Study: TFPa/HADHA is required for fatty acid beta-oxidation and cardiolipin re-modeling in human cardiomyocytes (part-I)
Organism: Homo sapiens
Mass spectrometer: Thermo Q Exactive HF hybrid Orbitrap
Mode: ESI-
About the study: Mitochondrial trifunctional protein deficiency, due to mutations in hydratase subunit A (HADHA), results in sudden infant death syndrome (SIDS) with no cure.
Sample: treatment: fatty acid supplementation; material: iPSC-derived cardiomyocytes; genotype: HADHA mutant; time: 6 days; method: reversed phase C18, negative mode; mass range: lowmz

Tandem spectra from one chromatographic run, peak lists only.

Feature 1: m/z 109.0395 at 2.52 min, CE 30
75.6647 10
82.0285 41
84.8322 12
88.6332 10
109.0394 100

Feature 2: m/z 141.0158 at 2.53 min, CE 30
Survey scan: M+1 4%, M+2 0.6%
96.8750 59
112.1513 74
114.0089 80
141.0193 100

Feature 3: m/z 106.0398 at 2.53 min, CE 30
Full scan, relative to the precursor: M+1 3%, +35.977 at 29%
75.1657 3
85.8848 2
88.1827 2
106.0399 100

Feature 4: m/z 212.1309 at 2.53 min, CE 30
92.0493 31
134.0271 5
136.0426 21
141.0004 30
146.0965 45
148.1122 100
156.0113 20
212.1321 5

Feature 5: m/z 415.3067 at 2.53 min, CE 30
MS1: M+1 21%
85.9344 100
173.1890 97
223.8972 92
227.1669 90

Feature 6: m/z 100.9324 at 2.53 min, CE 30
92.3676 2
100.9323 100

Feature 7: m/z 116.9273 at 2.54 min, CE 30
90.0084 2
99.9245 19
116.9271 100

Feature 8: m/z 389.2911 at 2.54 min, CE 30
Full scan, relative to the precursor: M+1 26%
104.9863 71
224.9332 100
294.1751 80
317.2299 61
338.0582 66

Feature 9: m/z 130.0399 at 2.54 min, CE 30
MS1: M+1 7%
75.3697 10
84.4150 9
84.6679 9
89.0133 18
94.5851 10
110.1705 9
115.8971 9
130.0401 100

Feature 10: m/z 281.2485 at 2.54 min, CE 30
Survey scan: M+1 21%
92.9269 1
281.2486 100

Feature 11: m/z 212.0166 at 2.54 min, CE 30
92.0492 26
136.0426 20
141.0003 27
146.0965 40
148.1122 100
156.0114 20

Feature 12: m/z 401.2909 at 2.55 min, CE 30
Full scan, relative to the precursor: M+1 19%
82.9957 46
219.1666 100
226.2005 54
333.0817 61

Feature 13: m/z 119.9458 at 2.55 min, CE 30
70.0323 99
70.4495 100
72.7529 89
85.3709 89

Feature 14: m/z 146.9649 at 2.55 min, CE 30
72.4706 83
81.0192 91
97.2871 100
141.8421 89

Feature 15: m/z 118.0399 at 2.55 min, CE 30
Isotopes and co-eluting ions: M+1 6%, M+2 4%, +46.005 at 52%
91.0288 57
100.9248 32
118.0399 100

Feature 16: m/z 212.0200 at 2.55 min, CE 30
92.0494 29
136.0427 23
141.0004 33
146.0964 43
148.1121 100
156.0116 23

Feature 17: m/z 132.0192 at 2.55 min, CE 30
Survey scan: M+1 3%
77.0133 100
91.0291 87

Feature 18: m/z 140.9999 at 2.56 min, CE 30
70.2311 52
73.1812 55
92.2489 54
114.0085 100
121.6149 64
122.1724 54

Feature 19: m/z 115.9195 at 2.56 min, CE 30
89.0132 99
99.9244 16
115.9193 100

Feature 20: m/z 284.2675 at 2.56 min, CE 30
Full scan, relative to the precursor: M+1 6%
95.0432 1
119.9450 1
178.9107 2
242.0973 1
284.2677 100

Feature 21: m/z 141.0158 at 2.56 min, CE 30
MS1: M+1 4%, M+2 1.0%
73.7123 97
121.3892 100

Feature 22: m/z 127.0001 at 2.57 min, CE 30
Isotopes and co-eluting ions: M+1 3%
70.9936 88
103.0267 92
111.1054 100

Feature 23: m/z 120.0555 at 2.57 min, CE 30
79.0290 6
120.0554 100

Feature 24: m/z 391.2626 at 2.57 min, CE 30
78.3259 8
94.2718 7
183.4876 8
220.7075 13
331.2666 100

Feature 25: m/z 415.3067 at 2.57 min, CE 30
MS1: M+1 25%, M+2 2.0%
113.1302 56
177.7254 55
220.6418 66
220.6635 100

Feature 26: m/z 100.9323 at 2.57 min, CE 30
99.9245 76
100.9323 100
100.9663 2

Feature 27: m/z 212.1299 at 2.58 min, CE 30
92.0493 28
134.0270 6
136.0426 22
141.0003 31
146.0965 44
148.1122 100
156.0115 24

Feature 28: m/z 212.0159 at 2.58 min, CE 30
92.0493 28
134.0270 6
136.0426 25
141.0005 32
146.0965 46
148.1121 100
156.0113 21

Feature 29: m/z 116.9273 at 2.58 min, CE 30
90.0081 4
94.0460 1
99.9245 25
116.9271 100

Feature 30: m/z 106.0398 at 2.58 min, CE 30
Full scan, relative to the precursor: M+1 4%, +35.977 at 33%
101.8427 2
106.0399 100

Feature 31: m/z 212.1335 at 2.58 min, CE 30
92.0493 27
134.0270 5
136.0428 20
141.0005 31
146.0965 44
148.1122 100
156.0115 19

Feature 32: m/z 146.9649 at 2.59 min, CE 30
70.4192 97
81.4637 100
114.1724 96

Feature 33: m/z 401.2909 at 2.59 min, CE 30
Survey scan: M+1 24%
87.6959 22
96.0215 21
104.4635 24
157.5069 20
176.7002 20
217.5692 100
386.4687 20

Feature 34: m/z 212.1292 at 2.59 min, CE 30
92.0493 30
134.0268 5
136.0428 21
141.0004 30
146.0965 46
148.1121 100
156.0115 22
212.1324 6

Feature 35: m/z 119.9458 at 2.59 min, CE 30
75.2840 100
88.0707 83
91.1479 83
95.6027 81

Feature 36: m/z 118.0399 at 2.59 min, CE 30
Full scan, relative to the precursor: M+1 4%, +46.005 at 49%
91.0290 53
100.9249 37
118.0399 100

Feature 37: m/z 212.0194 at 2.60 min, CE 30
92.0493 28
134.0271 5
136.0428 21
141.0003 32
146.0964 42
148.1121 100
156.0116 21

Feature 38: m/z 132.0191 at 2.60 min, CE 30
77.0131 100
91.0287 48
122.1655 17

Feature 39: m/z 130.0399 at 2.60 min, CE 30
89.0132 46
96.6981 10
130.0397 100

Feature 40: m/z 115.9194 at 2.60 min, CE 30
89.0132 100
99.9248 26
115.9198 68

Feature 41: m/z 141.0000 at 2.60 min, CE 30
92.4713 100
101.6319 93
108.8185 92

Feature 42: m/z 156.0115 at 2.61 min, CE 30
77.9739 1
78.9724 2
79.9791 1
92.0493 39
127.1339 1
129.0447 2
156.0115 100

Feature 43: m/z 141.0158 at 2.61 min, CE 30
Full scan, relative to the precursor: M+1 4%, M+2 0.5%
113.8536 53
114.0100 53
141.0195 100

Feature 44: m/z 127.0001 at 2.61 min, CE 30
88.4716 100
112.6719 81

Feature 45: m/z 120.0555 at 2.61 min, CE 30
120.0193 14
120.0556 100

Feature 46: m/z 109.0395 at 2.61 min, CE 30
71.7125 11
82.0286 40
109.0396 100

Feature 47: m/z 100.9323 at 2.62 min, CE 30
71.1623 2
81.8206 2
87.2142 1
88.9406 1
100.9323 100

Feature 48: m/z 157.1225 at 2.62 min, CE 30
74.9559 2
74.9606 3
91.0289 3
93.0525 3
98.9380 25
113.9250 65
116.0238 3
123.0412 2
130.0399 8
143.8326 2
157.1225 100

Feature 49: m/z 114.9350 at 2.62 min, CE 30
80.3453 3
101.6011 3
114.9349 100

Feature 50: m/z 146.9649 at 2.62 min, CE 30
78.3058 91
107.0939 100
135.8004 94

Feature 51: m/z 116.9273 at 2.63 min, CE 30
90.0083 3
99.9245 22
116.9271 100

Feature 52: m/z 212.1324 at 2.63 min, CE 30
92.0494 27
134.0271 5
136.0425 22
141.0004 30
146.0965 49
148.1122 100
156.0114 19

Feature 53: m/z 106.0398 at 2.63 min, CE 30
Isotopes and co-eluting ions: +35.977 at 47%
106.0399 100

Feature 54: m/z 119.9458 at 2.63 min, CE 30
74.6491 96
79.7549 100

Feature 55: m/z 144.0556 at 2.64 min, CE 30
93.7033 8
99.9248 100
120.4245 8
125.5965 8
144.0559 37

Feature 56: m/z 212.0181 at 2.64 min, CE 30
92.0493 28
136.0426 21
141.0005 31
146.0965 45
148.1122 100
156.0116 20

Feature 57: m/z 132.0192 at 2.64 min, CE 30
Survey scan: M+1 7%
77.0132 100
91.0290 88
105.0438 22

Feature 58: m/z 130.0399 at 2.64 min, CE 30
89.0131 36
117.2215 9
130.0398 100

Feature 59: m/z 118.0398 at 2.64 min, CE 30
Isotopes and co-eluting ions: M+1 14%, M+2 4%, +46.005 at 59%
91.0288 47
100.9245 10
118.0398 100

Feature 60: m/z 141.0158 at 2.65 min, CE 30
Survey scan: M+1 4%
82.2560 43
96.4820 42
114.0090 43
141.0192 100

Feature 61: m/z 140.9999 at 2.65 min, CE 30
84.5257 100

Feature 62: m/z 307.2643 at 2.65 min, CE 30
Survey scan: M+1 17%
78.9381 1
118.9683 1
209.2583 1
224.9349 1
307.2644 100

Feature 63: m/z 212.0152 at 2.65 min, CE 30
92.0493 27
136.0426 21
141.0004 31
146.0965 43
148.1122 100
156.0114 18

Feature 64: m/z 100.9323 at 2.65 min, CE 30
91.9554 2
100.9323 100

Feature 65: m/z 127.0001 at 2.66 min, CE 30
84.9298 79
87.0474 89
88.8929 65
91.9577 73
94.9508 70
111.8457 68
113.0469 72
113.1081 100
119.0359 87
119.9934 85

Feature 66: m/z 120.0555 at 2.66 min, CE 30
94.9796 5
120.0555 100

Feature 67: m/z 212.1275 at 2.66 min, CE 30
92.0493 31
134.0273 6
136.0427 20
141.0004 31
146.0966 45
148.1121 100
156.0116 20

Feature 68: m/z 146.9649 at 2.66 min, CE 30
80.3392 80
101.4782 72
103.8172 100
143.4058 79

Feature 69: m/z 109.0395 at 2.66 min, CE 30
82.0285 35
109.0397 100

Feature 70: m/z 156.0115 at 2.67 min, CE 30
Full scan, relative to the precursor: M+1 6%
74.0021 1
79.9798 2
92.0493 36
129.0451 4
156.0116 100

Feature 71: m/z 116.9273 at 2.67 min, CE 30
73.0894 1
78.1001 1
90.0081 3
99.9246 25
116.9271 100

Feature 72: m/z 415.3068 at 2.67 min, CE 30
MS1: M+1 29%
140.0507 70
196.9417 73
220.2089 100
220.2307 79

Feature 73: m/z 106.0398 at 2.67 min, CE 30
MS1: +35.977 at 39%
70.5018 2
90.0083 2
106.0398 100

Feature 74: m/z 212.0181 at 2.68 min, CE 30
92.0493 28
134.0268 5
136.0425 22
141.0005 28
146.0965 45
148.1122 100
156.0115 19

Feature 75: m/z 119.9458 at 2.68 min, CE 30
119.0479 9
120.0189 11
120.0555 100

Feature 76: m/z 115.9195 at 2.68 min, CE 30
88.0469 12
89.0130 100
105.9413 12
115.9197 63

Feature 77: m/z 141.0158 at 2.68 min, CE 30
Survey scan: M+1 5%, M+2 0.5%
80.9725 26
137.8314 27
141.0194 100

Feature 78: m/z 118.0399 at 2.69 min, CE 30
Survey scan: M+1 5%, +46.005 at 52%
91.0289 50
100.9245 15
118.0398 100

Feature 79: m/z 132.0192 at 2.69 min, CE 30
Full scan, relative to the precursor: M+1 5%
77.0132 100
91.0290 79

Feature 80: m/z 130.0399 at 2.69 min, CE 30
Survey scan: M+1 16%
89.0131 24
106.1501 12
125.7491 11
126.8086 10
130.0399 100

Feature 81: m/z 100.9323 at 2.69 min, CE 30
85.4631 2
87.1032 2
100.9323 100

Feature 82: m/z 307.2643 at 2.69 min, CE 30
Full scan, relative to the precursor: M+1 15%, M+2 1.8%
118.9678 1
224.9344 1
307.2643 100

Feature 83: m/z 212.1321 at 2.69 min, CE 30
92.0492 29
134.0269 5
136.0427 21
141.0004 29
146.0965 45
148.1122 100
156.0115 21

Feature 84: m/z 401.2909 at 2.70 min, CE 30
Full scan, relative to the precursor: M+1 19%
92.8944 66
150.9338 83
162.9826 76
177.3141 75
220.7238 100
261.4231 71

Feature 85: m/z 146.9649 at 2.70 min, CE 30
72.5121 82
92.6517 85
93.1825 85
121.7781 100
126.9690 97

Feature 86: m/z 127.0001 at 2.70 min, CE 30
83.6928 100
85.8317 97

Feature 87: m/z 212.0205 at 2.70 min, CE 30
92.0493 28
136.0427 22
141.0005 30
146.0965 40
148.1122 100
156.0115 19

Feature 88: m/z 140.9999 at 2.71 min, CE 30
114.0083 100

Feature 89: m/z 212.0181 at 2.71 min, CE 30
92.0493 27
136.0426 22
141.0004 32
146.0964 42
148.1121 100
156.0117 21
212.0148 7

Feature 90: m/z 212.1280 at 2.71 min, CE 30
92.0493 26
136.0424 23
141.0005 33
146.0964 49
148.1122 100
156.0115 20

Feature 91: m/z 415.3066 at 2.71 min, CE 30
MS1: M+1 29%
97.9031 64
100.9152 53
192.9584 100
270.3157 56
